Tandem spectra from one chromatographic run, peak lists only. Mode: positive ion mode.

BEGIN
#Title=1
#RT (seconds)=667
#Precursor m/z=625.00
#m/z	int %
201.047	25
279.094	25
324.290	78
325.293	16
422.233	27
466.222	32
496.329	100
496.832	51
497.334	17
518.343	27
END

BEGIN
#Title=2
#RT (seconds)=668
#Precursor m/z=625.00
#m/z	int %
201.047	24
279.094	24
324.290	61
325.293	13
422.235	23
466.222	24
496.330	100
496.831	52
497.333	17
518.343	22
END

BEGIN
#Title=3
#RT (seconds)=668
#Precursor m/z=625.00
#m/z	int %
59.050	14
201.047	20
279.095	23
324.291	48
422.235	17
466.222	17
496.331	100
496.833	51
497.334	17
518.343	17
END

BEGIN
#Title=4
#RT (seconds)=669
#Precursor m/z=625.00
#m/z	int %
201.046	18
266.999	13
279.094	19
324.289	37
422.234	16
466.221	15
496.328	100
496.830	53
497.332	17
518.341	14
END

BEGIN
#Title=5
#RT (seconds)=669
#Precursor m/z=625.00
#m/z	int %
201.047	16
266.999	14
279.094	16
324.290	29
355.071	11
422.234	12
466.221	12
496.329	100
496.831	51
497.332	17
END

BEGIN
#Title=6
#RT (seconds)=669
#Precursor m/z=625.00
#m/z	int %
201.047	17
267.000	11
279.094	16
324.290	22
355.071	10
422.233	10
466.221	9
496.329	100
496.832	52
497.332	16
END

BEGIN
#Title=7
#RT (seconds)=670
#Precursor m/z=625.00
#m/z	int %
117.091	7
201.047	16
279.094	16
324.290	17
422.234	9
466.222	7
495.330	7
496.329	100
496.831	51
497.333	18
END

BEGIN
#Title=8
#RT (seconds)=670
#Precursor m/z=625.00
#m/z	int %
117.091	7
175.133	7
201.047	16
279.094	15
308.144	8
324.289	13
495.329	7
496.329	100
496.831	53
497.333	19
END

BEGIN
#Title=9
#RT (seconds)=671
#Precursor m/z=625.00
#m/z	int %
117.092	7
201.047	15
279.094	14
308.144	15
324.290	11
443.334	6
495.329	7
496.329	100
496.831	51
497.333	18
END

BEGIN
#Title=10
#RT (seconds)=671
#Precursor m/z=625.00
#m/z	int %
117.091	7
201.047	15
279.094	15
308.143	20
324.289	9
385.178	7
443.334	6
496.329	100
496.831	52
497.332	18
END

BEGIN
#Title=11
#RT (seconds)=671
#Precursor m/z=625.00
#m/z	int %
117.091	6
201.047	16
279.094	15
308.144	20
324.289	7
385.179	8
481.311	6
496.329	100
496.831	52
497.333	18
END

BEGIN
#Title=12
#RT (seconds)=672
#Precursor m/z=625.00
#m/z	int %
117.091	7
201.047	16
270.280	7
279.094	16
308.143	14
385.178	11
443.333	6
496.328	100
496.831	53
497.333	18
END

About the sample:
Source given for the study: cover crops
Setting: hydroponic
Method: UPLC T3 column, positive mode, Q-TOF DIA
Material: root exudate
Data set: CoverCrop RootExudates LCMS/MS DIA
MassIVE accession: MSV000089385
